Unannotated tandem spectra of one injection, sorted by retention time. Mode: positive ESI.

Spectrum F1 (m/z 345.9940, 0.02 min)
302.021:999 258.029:692 112.092:557 97.082:289 111.095:264 114.932:210 113.954:203 303.019:203 95.055:146 110.086:128 156.005:125 280.936:125 301.053:125 157.989:121 276.027:118 325.871:118 172.099:103 286.989:100 123.938:96 244.012:89 300.353:75 119.009:64 143.978:61 255.004:57 115.114:46 115.965:43

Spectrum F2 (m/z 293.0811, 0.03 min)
132.070:999 115.961:291 245.955:247 101.038:221 114.057:215 102.073:145 197.812:89 160.033:44

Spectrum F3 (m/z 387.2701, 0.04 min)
109.059:999 97.054:801 101.056:513 271.211:497 311.061:305 105.066:265 326.324:254 114.053:248 91.052:237 385.337:237 291.210:231 355.019:226 287.229:209 290.258:203 289.213:135 325.992:73 385.176:73 109.147:68 385.760:40

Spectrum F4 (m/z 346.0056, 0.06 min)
302.019:999 112.094:903 97.071:261 114.932:182 99.090:175 145.983:175 300.024:159 344.002:152 111.090:139 113.095:136 199.014:112 97.954:106 260.010:103 113.965:96 117.956:96 344.237:93 303.017:89 304.051:86 259.259:76 312.805:53 302.235:46 112.981:33

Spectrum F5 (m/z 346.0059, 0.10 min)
302.015:999 112.097:251 111.091:248 113.101:103 132.990:95 303.023:94 117.937:85 97.073:80 133.981:76 99.085:65 95.057:64 145.986:62 259.024:58 108.959:53 119.077:51 284.018:50 141.986:41 300.333:30

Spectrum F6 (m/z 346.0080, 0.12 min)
112.094:999 302.017:910 258.035:371 111.088:261 303.024:125 96.060:115 300.022:110 99.083:106 114.982:99 113.097:96 114.001:94 346.005:94 117.992:89 288.862:89 172.033:87 257.021:82 148.969:68 304.089:59 283.991:56 112.010:54 186.043:52 302.340:42 305.180:42 147.008:38 341.989:38 301.846:31 302.258:31

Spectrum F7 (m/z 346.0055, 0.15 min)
302.025:999 112.103:992 111.087:583 97.070:368 303.010:271 113.102:208 258.056:189 158.995:178 101.961:175 116.973:156 117.986:152 155.999:145 299.859:145 147.970:130 297.266:130 300.041:130 99.081:126 130.965:126 256.057:123 259.039:123 284.267:123 326.147:123 342.864:119 241.774:82 304.029:71 113.872:52 156.183:33

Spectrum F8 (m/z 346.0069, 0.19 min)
302.022:999 112.097:638 111.086:335 97.068:255 259.034:251 97.944:164 303.048:161 258.034:155 303.114:145 99.102:129 110.967:122 117.949:122 193.071:122 115.973:110 300.024:106 98.084:100 199.026:97 256.030:97 301.756:87 104.083:77 145.981:64 168.022:64 103.887:58 292.742:58 302.834:42 307.244:32

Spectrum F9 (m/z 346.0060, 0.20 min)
302.016:999 112.103:580 97.074:308 99.941:289 303.018:255 111.100:180 258.028:166 114.953:133 99.105:128 145.991:122 172.053:117 118.968:114 113.116:103 330.360:103 131.970:97 98.058:89 126.006:83 299.058:80 95.036:72 273.833:64 134.982:50 156.086:44 300.149:33

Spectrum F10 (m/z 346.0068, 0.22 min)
302.015:999 112.098:365 97.064:335 111.094:195 258.027:191 142.026:161 98.080:122 114.077:115 346.007:110 110.107:106 117.007:94 130.959:85 148.000:83 97.961:80 102.038:80 156.098:80 156.993:73 301.176:71 289.051:67 174.012:64 303.004:57 284.018:53 151.933:48 302.336:41 344.001:37 304.016:32

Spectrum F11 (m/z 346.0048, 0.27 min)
302.020:999 112.100:601 97.067:330 258.030:288 346.006:188 96.056:140 98.050:130 176.997:123 116.975:120 213.029:118 329.034:113 127.981:98 303.022:98 100.094:90 344.004:90 117.965:88 328.948:88 162.014:80 109.966:75 299.062:75 99.094:70 256.030:70 259.045:68 247.905:50 302.705:48 111.130:43 186.994:33 284.018:33

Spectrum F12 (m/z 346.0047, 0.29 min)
302.020:999 112.106:497 111.087:430 145.996:280 303.014:272 258.029:270 199.030:134 116.987:123 112.985:120 285.009:120 158.988:115 148.976:112 343.067:104 114.106:102 113.125:96 113.953:96 286.223:96 100.957:93 259.031:93 99.088:88 192.042:85 99.979:77 112.022:56 302.704:53 75.073:51 95.069:48 300.933:48 109.878:43

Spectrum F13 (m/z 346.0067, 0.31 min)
302.016:999 112.093:760 258.028:481 99.086:225 300.013:156 111.088:133 130.959:112 97.068:110 113.097:96 125.954:96 303.018:89 301.025:85 128.986:80 100.946:66 285.026:57 257.016:53 259.025:53 260.026:46 168.991:44 300.785:39

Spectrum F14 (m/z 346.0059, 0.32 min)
302.017:999 113.102:258 258.039:227 112.104:195 99.080:166 261.012:162 303.028:134 95.056:120 132.939:108 112.990:106 99.977:96 259.033:94 346.010:94 98.082:91 284.018:80 97.073:77 115.980:75 271.045:59 145.986:52 302.373:49 257.849:42 98.925:30 146.064:30

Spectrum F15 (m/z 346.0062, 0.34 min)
112.093:999 302.013:944 97.073:522 303.025:282 259.040:222 258.032:212 128.006:92 346.003:87 99.097:85 75.879:67 111.971:65 98.974:57 257.798:47

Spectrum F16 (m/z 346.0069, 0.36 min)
302.015:999 112.095:713 111.089:434 99.087:308 303.035:293 113.103:286 97.073:232 248.006:177 322.974:177 284.024:174 140.998:166 305.019:163 130.995:159 258.048:156 157.001:134 119.980:127 97.983:112 118.975:105 95.049:87 301.739:76 96.096:62 302.748:62 259.823:58 304.006:47 113.885:43 327.115:40 276.037:36 301.863:36

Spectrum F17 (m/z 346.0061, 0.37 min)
302.023:999 112.098:443 97.071:371 258.015:235 99.087:113 111.087:113 302.923:106 114.956:100 113.953:91 112.979:85 261.061:85 89.933:74 113.137:72 158.011:72 172.024:70 344.048:70 245.046:61 301.729:48 303.023:48 299.874:43 304.180:43 307.356:43 164.960:41 132.947:39 115.076:35 98.072:30 265.054:30

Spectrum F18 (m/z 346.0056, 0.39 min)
302.020:999 112.099:682 111.097:248 97.072:240 258.031:183 99.081:145 342.108:145 303.026:136 156.084:134 344.017:109 114.971:104 164.955:104 115.120:96 186.027:96 290.185:96 295.156:96 114.100:93 260.013:93 156.982:90 116.985:82 301.688:71 302.145:68 174.049:57 300.992:55 301.812:49 223.099:46 285.002:35

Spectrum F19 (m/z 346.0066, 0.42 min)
302.020:999 112.096:642 97.072:495 303.017:428 259.027:271 99.088:238 103.051:228 125.961:228 258.041:214 108.955:209 117.966:209 188.974:185 156.085:181 301.048:181 318.121:181 261.013:176 99.951:162 113.130:162 143.992:143 111.090:138 256.017:119 320.027:114 95.067:52 98.110:38

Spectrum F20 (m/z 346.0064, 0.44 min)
302.016:999 112.099:259 258.027:241 303.020:187 97.071:185 113.099:164 290.058:124 99.081:100 96.075:98 298.062:94 111.093:84 95.052:80 101.949:76 156.100:74 131.972:72 306.883:70 300.057:64 143.151:42 302.807:42

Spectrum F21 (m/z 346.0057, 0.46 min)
302.022:999 111.084:588 112.097:464 138.997:229 116.991:188 257.037:167 258.030:162 165.979:141 97.966:120 259.041:120 97.077:118 117.986:118 118.966:115 133.992:115 304.022:115 99.080:103 242.992:100 99.940:97 100.946:94 301.289:82 314.901:82 260.025:79 113.100:73 114.961:59 127.976:56 261.194:56 112.993:53 171.972:41

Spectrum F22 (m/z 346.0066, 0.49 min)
112.093:999 302.014:820 99.086:273 258.017:242 303.012:193 304.036:158 256.023:141 116.982:132 330.002:127 110.081:118 111.087:112 115.973:107 276.068:104 300.015:104 171.017:83 303.125:83 112.002:72 302.288:72 300.204:69 121.899:60 98.040:58 101.960:58 304.987:49 97.067:46 302.175:40 312.835:40 100.022:37 130.059:32

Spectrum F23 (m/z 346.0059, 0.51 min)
302.022:999 112.096:596 303.025:364 99.083:170 130.990:118 128.984:113 156.133:113 157.008:108 98.047:106 114.099:106 255.052:98 258.022:93 132.941:86 297.061:76 112.990:74 301.852:71 111.082:69 127.971:69 330.938:69 300.016:66 324.118:66 261.012:62 303.371:59 115.973:57 310.195:49 116.947:47 163.001:44 302.334:39

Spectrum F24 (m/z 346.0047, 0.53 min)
112.099:999 302.026:835 258.027:532 111.091:459 95.052:184 113.080:165 261.001:149 259.029:138 305.849:134 139.970:126 204.051:122 260.017:122 257.022:115 116.944:103 125.956:100 150.829:100 305.012:96 156.091:92 303.093:61 302.767:57 103.100:54 114.966:46 133.994:46 318.994:46

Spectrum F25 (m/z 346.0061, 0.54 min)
302.017:999 112.097:725 258.022:481 111.088:450 97.071:205 128.953:116 156.139:103 304.018:97 303.016:89 147.003:87 305.037:87 172.017:84 132.950:71 259.027:68 98.071:63 131.964:60 145.979:58 302.685:50 113.107:47 114.944:47 256.028:45 99.927:37 301.713:34

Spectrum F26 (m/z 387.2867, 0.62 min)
109.059:999 271.195:908 101.056:781 385.341:781 129.060:672 265.002:672 111.036:654 267.284:599 337.017:581 311.246:563 367.356:454 371.005:436 328.362:363 274.293:254 385.682:236

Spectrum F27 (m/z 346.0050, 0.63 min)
302.019:999 112.103:546 258.028:450 303.016:438 300.026:289 97.073:180 259.059:155 323.950:152 111.094:149 113.100:146 130.960:136 156.082:133 95.053:115 115.978:115 301.123:115 87.941:105 287.724:99 154.012:96 82.936:87 302.318:50 103.023:43 301.811:43 161.025:34 299.719:34 300.369:31

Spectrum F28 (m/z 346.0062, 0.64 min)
302.015:999 112.097:685 258.021:526 111.084:390 171.009:179 174.001:165 99.951:152 156.999:152 303.025:152 97.067:149 136.056:149 72.883:139 270.973:126 133.979:116 101.956:106 304.037:106 113.110:103 112.965:96 301.014:96 110.962:93 119.979:79 99.083:76 100.955:73 117.003:63 111.018:40

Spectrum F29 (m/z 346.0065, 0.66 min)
112.099:999 302.022:984 111.090:362 258.023:222 97.076:185 116.985:162 136.063:162 143.964:147 300.020:124 98.072:113 131.973:113 218.768:113 101.962:102 134.992:90 108.924:79 259.019:75 99.077:49 279.078:49 303.045:49 132.974:45 322.014:41 108.054:38 283.858:34

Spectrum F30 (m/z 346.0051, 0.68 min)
302.013:999 112.098:357 258.043:348 97.073:291 111.089:291 116.949:288 113.099:264 259.036:183 100.951:144 143.077:144 298.858:135 321.949:132 116.999:129 100.083:114 107.095:111 346.009:111 142.996:108 243.019:108 276.029:108 303.031:102 98.066:96 114.919:96 95.052:90 123.970:63 86.899:51 256.785:48 257.914:48 274.942:45

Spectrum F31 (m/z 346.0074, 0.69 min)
302.016:999 111.093:300 97.069:285 112.098:274 258.026:129 303.024:120 98.964:113 304.032:107 143.009:89 117.950:85 302.811:85 98.080:82 99.951:82 290.027:78 96.949:73 115.975:67 230.101:67 301.898:67 111.964:65 116.966:58 111.896:47 158.157:40 258.299:33 300.811:31

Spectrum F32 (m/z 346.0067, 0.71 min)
112.099:999 302.021:801 111.086:609 97.067:420 303.037:245 346.009:204 99.950:198 113.944:124 243.009:124 100.967:115 127.971:112 160.002:109 90.937:106 158.044:100 258.036:100 259.026:95 230.043:89 115.963:80 132.975:80 260.005:77 300.022:59 301.854:56 116.989:53 148.828:50 148.171:41 343.064:35

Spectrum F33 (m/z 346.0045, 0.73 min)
302.014:999 112.096:359 258.032:349 97.069:207 303.021:197 113.105:155 100.969:126 99.943:113 321.911:110 116.951:107 259.041:100 310.971:89 111.105:81 110.968:79 144.992:73 302.307:55 284.175:50 309.781:31

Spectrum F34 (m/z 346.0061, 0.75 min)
302.019:999 112.093:429 258.039:271 346.006:216 111.092:213 114.965:141 99.942:134 312.971:107 116.983:88 303.015:87 99.097:79 113.089:79 132.969:75 131.996:73 134.952:70 127.980:62 116.063:60 97.079:58 259.058:55 317.664:47 145.933:41 300.885:36 304.051:36 257.842:32

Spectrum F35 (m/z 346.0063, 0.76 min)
302.013:999 112.102:594 111.087:357 346.001:186 99.089:167 89.937:164 97.070:154 90.940:138 132.945:135 116.953:122 95.059:119 117.951:116 156.089:112 168.019:112 274.054:112 258.035:100 305.847:80 242.989:55 303.000:55 308.870:55 94.970:42 301.792:39 303.667:39 305.953:39 112.012:32

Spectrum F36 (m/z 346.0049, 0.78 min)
112.096:999 302.019:918 258.030:390 111.089:299 116.988:264 113.101:229 96.954:163 100.948:151 128.995:151 145.989:151 259.025:141 114.942:138 287.009:129 101.114:122 97.083:113 303.021:113 112.983:110 304.019:97 127.976:94 201.887:91 106.073:69 156.090:69 304.827:69 258.943:57 192.059:38 114.098:35 314.029:31

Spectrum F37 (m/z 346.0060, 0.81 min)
302.011:999 112.100:435 258.025:222 97.071:179 99.087:160 303.013:127 113.108:122 108.946:110 186.045:91 300.023:91 334.187:72 115.968:65 259.058:65 96.959:62 100.951:62 112.919:57 261.292:57 116.943:48 304.892:48 260.025:45

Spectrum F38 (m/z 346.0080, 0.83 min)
302.012:999 112.098:808 346.007:582 115.975:351 97.078:286 303.036:266 111.084:251 100.967:241 285.000:241 114.970:221 160.029:221 118.964:211 96.967:206 258.012:206 258.236:201 98.084:191 157.013:181 261.013:176 305.012:161 256.035:156 113.115:141 300.011:120 99.972:115 112.041:110 126.987:100 88.000:90 186.027:70 301.851:40

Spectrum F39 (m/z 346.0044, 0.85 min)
302.012:999 112.098:704 97.070:473 346.007:396 258.030:243 98.972:202 99.088:182 144.011:178 100.954:170 286.014:162 329.241:162 113.985:146 146.957:146 111.082:142 102.985:133 97.962:129 157.080:129 114.968:121 303.085:101 303.723:73 259.033:57 147.969:44 98.120:40 304.217:36

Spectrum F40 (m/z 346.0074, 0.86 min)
302.013:999 112.094:618 303.030:159 111.087:144 132.984:116 228.992:110 137.038:88 60.925:87 100.981:83 116.991:77 115.980:75 128.982:71 258.036:71 113.099:65 189.991:63 309.845:63 102.965:59 310.226:53 139.022:47 97.066:45 112.952:39 206.199:33 257.904:33 301.841:33 258.303:31

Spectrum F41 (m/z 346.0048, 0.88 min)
302.018:999 112.099:393 346.008:342 97.067:205 303.035:165 259.033:154 258.031:145 111.089:141 99.086:130 113.098:121 117.955:107 114.051:94 99.940:83 261.011:71 114.971:67 96.064:65 311.300:58 304.146:52 148.967:47 301.709:33 301.816:33

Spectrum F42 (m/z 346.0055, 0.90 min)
302.019:999 112.103:388 113.101:329 97.071:216 258.030:193 111.092:176 303.026:128 304.011:113 95.062:103 158.027:96 116.981:75 100.950:59 98.067:54 187.231:44 344.001:42 134.987:34

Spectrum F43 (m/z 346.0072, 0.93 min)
112.100:999 302.026:523 111.087:355 258.033:279 303.022:242 97.070:218 130.959:174 157.045:147 306.895:126 158.000:118 301.013:105 113.959:95 302.725:79 99.087:76 318.103:76 105.967:71 300.045:68 303.212:53 140.947:50 100.950:45 98.064:42 303.887:42

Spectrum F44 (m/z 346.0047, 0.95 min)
302.015:999 112.100:244 258.022:215 303.008:193 111.087:165 113.102:155 131.971:85 346.000:85 113.980:82 127.988:82 300.025:82 115.976:72 111.969:63 160.021:63 96.954:62 97.066:62 330.005:57 99.083:53 160.977:53 204.168:53 117.002:47 175.987:47 84.957:42 301.020:42 306.045:40 301.798:38 167.861:37 303.113:33

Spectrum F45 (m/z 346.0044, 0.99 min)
302.024:999 112.108:542 258.039:392 303.017:334 95.054:294 97.071:279 111.092:242 113.120:156 150.990:153 117.061:138 284.037:123 300.112:107 346.004:107 127.972:98 116.989:86 113.901:61 118.148:61 187.022:52 111.019:46 257.749:46 257.871:40 259.922:37

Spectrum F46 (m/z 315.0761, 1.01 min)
315.072:999 313.221:55 271.033:51 259.896:47

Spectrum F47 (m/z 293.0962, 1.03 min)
132.061:999 149.018:593 160.056:593 293.100:571 115.973:439 114.058:417 102.047:296 131.913:209 88.002:165 133.089:165 132.001:154

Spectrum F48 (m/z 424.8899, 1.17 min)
288.917:999 348.926:164 338.987:160 340.938:151 289.923:134 302.934:130 337.945:121 318.910:117 292.952:110 381.052:99 304.897:95 104.981:93 90.971:89 278.882:84 327.013:84 296.951:82 365.183:82 345.161:80 423.343:80 98.920:78 267.935:76 308.884:76 399.039:76 417.906:71 284.939:65 309.007:65 272.938:63 300.930:61

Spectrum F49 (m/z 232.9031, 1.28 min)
96.917:999 158.434:200 64.393:42

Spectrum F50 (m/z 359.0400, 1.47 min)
359.038:999 315.061:258 301.036:210 269.049:176 114.885:106 335.012:78 312.001:57 287.055:53 313.022:42 271.059:36 316.072:36 299.036:28 299.760:15 357.163:15

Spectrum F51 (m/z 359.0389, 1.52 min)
359.038:999 269.045:145 287.051:45 301.035:43 132.000:39 323.027:36 108.947:33 341.023:33 315.068:31 302.045:30 313.033:30 300.053:26 119.067:23 134.996:22 342.030:21 271.073:19 310.999:18 194.172:11 63.076:8 286.815:8 357.268:7 301.275:6 312.844:6

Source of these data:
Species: Homo sapiens
MS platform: micrOTOF-Q II
Study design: Metabolomics and lipidomics of cells infected with SARS-CoV-2 to find biomarkers of the inflammatory condition.
Method: HPLC-MS, micrOTOF-Q II
Data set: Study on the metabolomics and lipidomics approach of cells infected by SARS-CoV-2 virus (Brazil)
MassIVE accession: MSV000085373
